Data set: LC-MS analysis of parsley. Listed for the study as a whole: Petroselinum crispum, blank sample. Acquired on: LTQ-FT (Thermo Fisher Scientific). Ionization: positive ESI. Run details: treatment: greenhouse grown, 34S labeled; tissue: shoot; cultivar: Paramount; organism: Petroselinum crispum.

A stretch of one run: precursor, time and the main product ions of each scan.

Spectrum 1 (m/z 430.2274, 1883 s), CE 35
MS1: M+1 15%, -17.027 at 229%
144.966 2
160.023 12
162.919 6
181.913 2
223.201 9
250.178 3
268.304 11
302.923 3
319.928 3
320.819 89
338.227 22
338.941 100
384.236 5
386.130 3
394.259 3
411.258 6
412.285 25
413.046 5

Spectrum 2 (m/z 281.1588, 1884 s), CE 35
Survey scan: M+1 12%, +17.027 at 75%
109.062 5
147.129 8
150.838 8
161.878 21
165.035 8
175.179 14
199.070 10
207.029 12
217.083 10
221.141 8
225.066 11
233.131 7
234.884 22
239.292 9
245.236 6
253.265 6
263.229 100
265.247 26

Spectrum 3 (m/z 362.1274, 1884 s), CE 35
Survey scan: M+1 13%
136.891 5
145.149 3
164.055 4
164.959 15
182.834 70
199.911 21
213.256 5
215.037 4
275.304 4
278.232 3
301.072 4
316.147 100
317.210 6
331.291 5
334.191 5
344.082 59
345.078 86
353.159 3

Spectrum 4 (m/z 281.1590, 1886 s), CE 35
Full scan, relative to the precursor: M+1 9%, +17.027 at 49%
108.977 10
118.929 20
135.150 15
136.144 8
162.094 73
173.127 7
189.050 7
216.992 11
221.003 9
233.228 8
235.158 31
236.931 7
239.935 7
245.151 26
253.089 18
263.070 100
264.118 9
265.055 17

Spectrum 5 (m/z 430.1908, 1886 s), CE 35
144.893 2
160.072 6
162.834 12
222.915 3
236.751 3
250.065 3
268.203 6
320.125 14
320.961 72
338.190 25
338.915 100
356.324 4
371.155 2
384.078 4
394.448 5
411.702 2
412.385 20
420.862 3

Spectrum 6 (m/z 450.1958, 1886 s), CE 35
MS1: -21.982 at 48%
145.022 35
162.823 31
217.064 23
234.988 28
252.771 29
264.967 12
300.941 36
303.009 12
320.737 79
330.157 22
338.202 11
338.829 34
356.184 45
384.070 12
396.062 17
404.295 13
414.105 25
432.221 100

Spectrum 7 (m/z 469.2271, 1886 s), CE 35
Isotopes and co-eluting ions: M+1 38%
141.946 15
174.069 19
175.071 16
221.084 12
271.117 15
281.155 12
289.094 35
307.242 66
328.255 14
336.260 18
337.192 12
346.312 19
394.162 39
423.063 25
425.431 18
433.022 12
433.912 18
451.216 100

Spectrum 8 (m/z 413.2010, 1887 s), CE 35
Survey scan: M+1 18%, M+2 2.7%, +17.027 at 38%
121.133 11
132.015 6
166.018 9
177.190 6
275.191 9
282.132 6
291.101 6
294.953 7
338.789 8
350.287 14
351.048 10
355.102 29
368.341 10
370.126 15
378.420 6
379.065 12
395.755 25
396.366 100

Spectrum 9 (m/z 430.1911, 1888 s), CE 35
144.846 4
159.987 2
162.937 8
223.052 3
236.845 6
254.120 2
267.957 2
302.980 5
320.359 24
321.006 62
338.302 33
339.025 100
384.032 2
394.163 2
411.038 2
411.695 3
412.382 13
413.021 3

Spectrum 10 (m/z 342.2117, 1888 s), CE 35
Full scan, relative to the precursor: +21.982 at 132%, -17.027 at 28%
117.077 2
117.903 2
134.955 100
161.871 2
163.116 2
180.003 3
212.057 1
220.897 1
228.113 2
279.094 2
296.171 4
297.102 4
306.155 2
307.018 4
311.776 1
313.827 2
324.235 19
325.109 8

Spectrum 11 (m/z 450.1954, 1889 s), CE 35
145.066 34
163.063 23
217.016 21
235.031 41
288.064 10
301.022 29
302.899 8
312.027 7
320.800 100
329.204 6
330.220 11
338.338 9
339.009 49
354.066 6
356.121 32
384.226 13
414.319 7
432.242 93

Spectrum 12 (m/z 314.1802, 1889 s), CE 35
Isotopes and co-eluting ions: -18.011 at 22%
126.917 1
135.038 100
152.094 5
169.080 1
184.206 1
197.147 1
203.031 2
221.257 1
231.146 1
254.118 1
268.736 6
270.281 3
271.148 5
271.996 2
272.975 3
278.091 1
283.074 10
305.322 3

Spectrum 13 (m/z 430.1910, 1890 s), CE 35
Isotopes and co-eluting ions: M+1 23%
144.943 5
160.161 2
162.860 13
176.923 1
222.994 2
236.961 6
268.175 2
284.754 1
302.827 7
319.959 11
320.887 71
338.121 18
338.897 100
356.176 3
384.060 1
394.371 3
411.118 1
411.938 4

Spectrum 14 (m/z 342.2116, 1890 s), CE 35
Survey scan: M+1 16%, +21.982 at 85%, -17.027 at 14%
116.938 2
134.994 100
180.077 3
297.177 2
307.085 2
314.312 9
323.748 4
324.394 11
332.964 1

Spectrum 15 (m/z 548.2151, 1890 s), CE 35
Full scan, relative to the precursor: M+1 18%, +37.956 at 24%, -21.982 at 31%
239.127 9
371.274 1
384.196 3
386.309 100
494.299 1
512.076 2
530.228 2

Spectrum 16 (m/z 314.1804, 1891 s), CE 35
134.949 100
152.068 2
225.187 1
236.245 1
255.263 1
268.049 2
269.157 5
272.845 2
283.178 6
286.244 8
295.999 30
296.757 21

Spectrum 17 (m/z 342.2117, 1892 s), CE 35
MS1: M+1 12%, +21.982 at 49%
116.921 3
134.935 100
162.866 2
179.786 2
296.346 3
297.197 2
306.966 1
324.197 13
325.033 5

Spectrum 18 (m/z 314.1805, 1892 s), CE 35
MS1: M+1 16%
132.962 1
135.063 100
152.043 5
266.143 1
269.221 4
271.231 2
283.147 5
286.332 7
295.091 2
300.004 2

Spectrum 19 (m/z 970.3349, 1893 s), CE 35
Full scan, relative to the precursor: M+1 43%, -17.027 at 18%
449.140 100
836.045 90

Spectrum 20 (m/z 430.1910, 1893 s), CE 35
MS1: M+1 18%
144.991 3
162.966 7
164.013 5
236.784 5
269.291 3
270.851 4
304.081 3
320.221 3
320.953 39
321.959 60
338.806 44
339.922 100
373.454 3
385.101 83
387.365 3
391.077 3
395.114 3
413.181 30

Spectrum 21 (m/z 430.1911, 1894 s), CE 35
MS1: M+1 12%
162.973 6
163.964 3
237.844 10
269.304 7
297.938 8
302.263 9
303.377 4
304.172 4
314.265 5
320.269 7
321.055 40
321.932 60
338.817 44
339.855 100
385.080 89
395.085 4
413.186 22
413.794 10

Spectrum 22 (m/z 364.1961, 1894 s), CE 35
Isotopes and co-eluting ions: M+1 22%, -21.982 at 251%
149.058 6
165.195 3
167.055 26
173.868 3
257.999 2
276.028 2
293.115 2
298.096 2
303.036 3
304.221 3
316.214 3
318.129 3
319.953 3
328.062 26
343.965 3
346.193 100
347.162 10
347.961 2

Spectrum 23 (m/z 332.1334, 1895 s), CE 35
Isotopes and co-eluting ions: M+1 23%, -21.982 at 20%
107.104 3
144.961 7
151.933 12
153.013 15
169.960 40
179.972 67
193.158 4
214.967 3
218.956 100
242.894 4
261.025 50
278.905 67
286.148 5
296.830 3
313.200 22
314.154 34
314.924 16
322.782 3

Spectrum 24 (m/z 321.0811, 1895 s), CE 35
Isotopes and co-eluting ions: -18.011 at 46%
126.864 10
144.905 20
149.145 6
156.155 4
157.132 4
159.124 11
163.053 52
168.800 3
177.011 6
188.950 6
218.090 4
258.911 4
275.049 6
285.043 12
303.012 100
303.925 11
311.772 16
312.685 8

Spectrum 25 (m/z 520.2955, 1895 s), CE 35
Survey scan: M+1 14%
313.136 100
323.090 1
474.984 2

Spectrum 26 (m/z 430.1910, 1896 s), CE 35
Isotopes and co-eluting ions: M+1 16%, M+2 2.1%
163.029 9
164.134 3
237.965 5
269.037 8
300.828 3
303.832 3
320.255 4
321.074 32
321.878 54
338.318 9
338.949 51
339.993 93
349.012 3
385.080 100
395.178 5
412.287 4
413.293 21
422.097 7

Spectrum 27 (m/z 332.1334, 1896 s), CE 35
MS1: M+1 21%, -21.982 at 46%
144.974 8
151.960 10
152.971 17
162.817 8
170.014 40
173.017 3
179.964 75
193.080 6
218.940 100
231.044 3
233.050 3
243.089 4
261.052 43
279.111 60
297.132 3
313.207 15
314.150 22
314.973 18

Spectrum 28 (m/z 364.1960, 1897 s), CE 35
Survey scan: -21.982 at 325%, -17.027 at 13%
149.009 6
167.099 18
185.133 9
189.238 3
230.152 3
257.985 2
273.930 8
286.203 3
288.185 4
302.172 3
304.039 8
318.219 15
319.109 3
328.199 25
329.025 3
343.345 3
346.159 100
346.819 5

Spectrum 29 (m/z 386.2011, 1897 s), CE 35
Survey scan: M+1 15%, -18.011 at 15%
115.060 11
121.062 22
138.045 27
213.065 13
223.974 23
225.087 10
239.008 21
257.966 10
295.120 34
304.326 16
305.366 13
311.026 12
319.787 11
340.303 16
350.364 14
351.273 9
368.361 100
369.047 27

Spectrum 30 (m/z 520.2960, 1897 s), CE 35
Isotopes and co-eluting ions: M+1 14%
313.123 100
502.210 2

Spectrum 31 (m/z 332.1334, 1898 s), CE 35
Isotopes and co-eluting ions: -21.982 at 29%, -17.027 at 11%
106.960 4
144.892 6
152.014 12
152.987 15
162.047 3
162.914 8
170.009 35
173.068 4
180.018 70
193.020 5
219.041 100
242.965 5
260.981 55
278.955 71
286.162 3
313.350 9
314.197 25
315.001 10

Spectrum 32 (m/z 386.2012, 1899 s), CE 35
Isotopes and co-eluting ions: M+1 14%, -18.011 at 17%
120.075 9
121.009 22
128.900 7
138.027 30
213.031 8
224.127 94
239.279 30
254.096 10
276.732 8
295.028 64
320.130 15
322.118 13
333.077 8
340.384 26
349.084 15
350.172 23
368.214 100
369.050 51

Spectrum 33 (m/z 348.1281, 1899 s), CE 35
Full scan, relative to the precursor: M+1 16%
124.988 2
136.076 1
169.019 100
172.052 1
180.012 8
186.026 2
260.005 1
288.010 2
295.118 1
299.973 1
302.031 2
303.283 2
304.196 1
313.039 9
329.265 10
330.119 36
330.952 49
338.900 2

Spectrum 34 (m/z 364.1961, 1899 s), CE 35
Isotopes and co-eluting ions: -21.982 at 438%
149.006 7
167.142 27
178.127 7
184.995 31
226.198 4
229.103 5
235.190 4
238.084 6
255.103 6
302.257 12
304.150 8
306.075 5
311.268 9
318.226 11
328.172 23
337.015 4
346.120 100
347.299 31

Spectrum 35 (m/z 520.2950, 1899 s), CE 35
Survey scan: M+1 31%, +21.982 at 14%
295.145 1
313.185 100
340.958 1
475.000 2

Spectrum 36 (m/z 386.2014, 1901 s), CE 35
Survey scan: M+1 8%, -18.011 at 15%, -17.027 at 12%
120.960 34
138.059 10
188.796 22
206.064 10
206.944 11
224.102 92
239.130 16
244.189 9
294.360 24
295.087 89
304.080 14
313.114 13
314.351 13
340.356 18
350.399 19
368.087 70
368.841 100
376.998 14

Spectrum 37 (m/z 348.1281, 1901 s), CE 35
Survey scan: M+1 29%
125.148 2
150.819 1
168.950 100
172.124 2
180.044 11
186.139 1
217.015 2
294.914 1
302.228 1
312.377 4
313.074 5
329.271 13
330.198 26
330.964 36
338.136 2

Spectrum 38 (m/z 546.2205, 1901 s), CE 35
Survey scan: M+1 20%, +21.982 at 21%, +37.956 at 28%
239.118 9
384.164 100
528.217 3

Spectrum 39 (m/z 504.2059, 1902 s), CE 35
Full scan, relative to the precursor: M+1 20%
152.082 7
170.001 13
278.818 1
324.092 1
332.276 1
375.113 1
384.279 2
405.289 1
450.267 5
468.216 17
486.223 100
486.890 2

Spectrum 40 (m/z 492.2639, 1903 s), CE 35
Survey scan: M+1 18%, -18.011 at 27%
313.095 100
345.026 3
363.196 2
474.187 7
475.015 20

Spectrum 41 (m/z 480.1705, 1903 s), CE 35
162.802 6
187.006 6
204.964 8
246.984 7
252.231 8
265.101 6
268.189 10
281.031 6
293.087 6
299.761 9
300.995 27
317.952 7
324.912 9
347.899 15
434.279 10
444.261 100
444.966 58
462.145 64

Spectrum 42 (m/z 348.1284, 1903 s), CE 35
124.998 4
136.113 1
169.004 100
172.208 2
180.017 8
204.065 1
217.134 2
302.272 2
313.046 11
329.312 7
330.197 38
330.958 42
338.650 2

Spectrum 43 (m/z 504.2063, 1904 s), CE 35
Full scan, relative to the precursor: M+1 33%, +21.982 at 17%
152.044 7
170.076 14
296.043 1
375.083 1
442.231 1
444.324 1
450.320 4
468.238 15
486.275 100

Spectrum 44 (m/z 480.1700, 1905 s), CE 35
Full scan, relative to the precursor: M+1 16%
152.174 12
204.994 11
234.024 10
280.883 10
299.965 10
300.796 14
307.036 10
318.282 13
330.206 11
348.159 23
349.159 18
351.090 13
380.045 10
395.282 27
426.321 26
444.185 45
444.982 88
462.286 100

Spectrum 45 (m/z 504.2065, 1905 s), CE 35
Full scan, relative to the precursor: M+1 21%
152.028 8
169.997 15
296.170 1
405.174 1
432.194 1
442.218 1
444.325 1
450.235 4
468.255 14
486.235 100

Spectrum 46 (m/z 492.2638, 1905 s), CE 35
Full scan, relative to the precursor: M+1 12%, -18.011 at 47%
313.232 100
327.187 2
330.247 1
345.067 5
360.301 2
362.976 4
417.074 2
447.375 2
474.264 12
474.973 21

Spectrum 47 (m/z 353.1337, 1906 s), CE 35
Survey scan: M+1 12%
167.034 2
178.880 3
185.017 6
211.105 3
219.182 4
265.056 5
291.217 3
306.885 7
307.831 6
311.223 3
317.300 5
319.211 5
323.123 5
325.263 6
332.781 4
333.909 6
335.074 100
336.113 27

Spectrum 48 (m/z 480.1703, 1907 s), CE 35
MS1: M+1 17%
193.928 5
232.935 3
268.125 5
310.340 4
318.043 10
336.202 5
348.173 5
349.117 8
351.260 4
361.927 4
391.374 6
409.420 3
426.776 7
444.217 27
444.854 100
462.211 53
464.361 3
470.330 4

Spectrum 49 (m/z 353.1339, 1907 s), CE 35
130.067 2
167.011 2
191.125 12
195.173 3
231.273 4
255.094 6
283.346 4
297.236 3
306.670 4
308.331 2
309.358 3
311.327 3
316.785 6
322.390 3
326.084 2
335.143 100
336.240 20
344.377 4

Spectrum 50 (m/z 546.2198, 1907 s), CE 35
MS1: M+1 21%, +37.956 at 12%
239.173 9
348.948 1
384.152 100
435.396 3
510.177 2
528.142 2
528.935 1

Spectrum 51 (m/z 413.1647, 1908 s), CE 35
191.030 21
215.109 19
251.281 38
253.151 17
272.313 17
292.957 27
301.159 20
307.193 24
308.233 18
326.775 26
338.255 38
339.956 17
352.919 29
360.177 32
366.955 38
377.315 63
394.405 33
395.325 100

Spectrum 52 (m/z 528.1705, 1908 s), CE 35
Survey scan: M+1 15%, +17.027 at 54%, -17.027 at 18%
171.974 2
329.940 11
348.069 100
356.050 2
365.978 66
376.115 4
399.092 4
408.099 8
409.287 6
413.301 3
455.218 2
463.120 3
469.079 3
481.365 4
484.232 3
492.219 8
509.963 22
519.020 4

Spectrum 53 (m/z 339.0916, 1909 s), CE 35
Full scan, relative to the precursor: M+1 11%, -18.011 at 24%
131.055 3
145.093 5
147.131 5
158.947 6
163.014 11
176.870 5
210.254 3
221.051 6
225.152 3
278.163 4
297.947 4
303.008 6
311.104 7
316.678 3
320.149 19
321.112 100
322.173 10
323.981 3

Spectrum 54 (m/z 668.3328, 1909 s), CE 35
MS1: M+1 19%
221.082 1
309.009 1
327.174 100
488.746 2
650.230 2
651.053 1

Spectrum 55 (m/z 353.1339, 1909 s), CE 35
167.130 4
191.173 7
221.200 3
253.229 3
262.944 3
272.110 3
290.985 3
292.948 4
306.812 3
308.141 3
309.006 4
310.289 4
317.108 5
325.050 7
335.085 100
336.177 28
337.054 3
337.987 3

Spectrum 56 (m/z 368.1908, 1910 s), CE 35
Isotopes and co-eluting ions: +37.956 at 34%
206.160 10
230.825 24
248.972 100
253.927 22
258.025 15
265.995 65
267.048 15
278.315 10
304.977 20
315.076 39
320.014 23
324.073 65
327.235 12
333.267 10
340.315 10
349.412 12
350.104 49
350.823 31

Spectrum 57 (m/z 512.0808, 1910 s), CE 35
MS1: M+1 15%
308.134 5
330.161 11
336.023 2
349.332 5
350.204 7
374.021 3
376.181 8
389.018 3
392.131 7
405.811 9
432.308 4
445.415 4
448.365 3
465.942 100
467.131 2
468.219 8
494.139 12
499.912 4

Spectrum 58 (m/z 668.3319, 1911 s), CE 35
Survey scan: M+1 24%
327.239 100
489.060 3

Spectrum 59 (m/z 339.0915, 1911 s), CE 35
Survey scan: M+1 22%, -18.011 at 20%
159.209 4
177.051 9
198.043 6
221.085 3
225.076 4
251.078 3
277.227 5
279.028 7
292.939 9
294.027 7
295.288 6
301.943 5
303.084 9
310.816 4
320.954 100
322.248 5
329.829 12
330.668 3

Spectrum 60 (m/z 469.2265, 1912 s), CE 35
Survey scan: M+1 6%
220.170 23
272.114 18
289.218 23
293.092 18
307.208 68
314.946 13
333.180 22
340.110 15
379.030 12
379.697 14
386.837 13
394.094 18
397.246 16
411.782 14
417.102 14
451.225 100
454.463 25
460.407 16
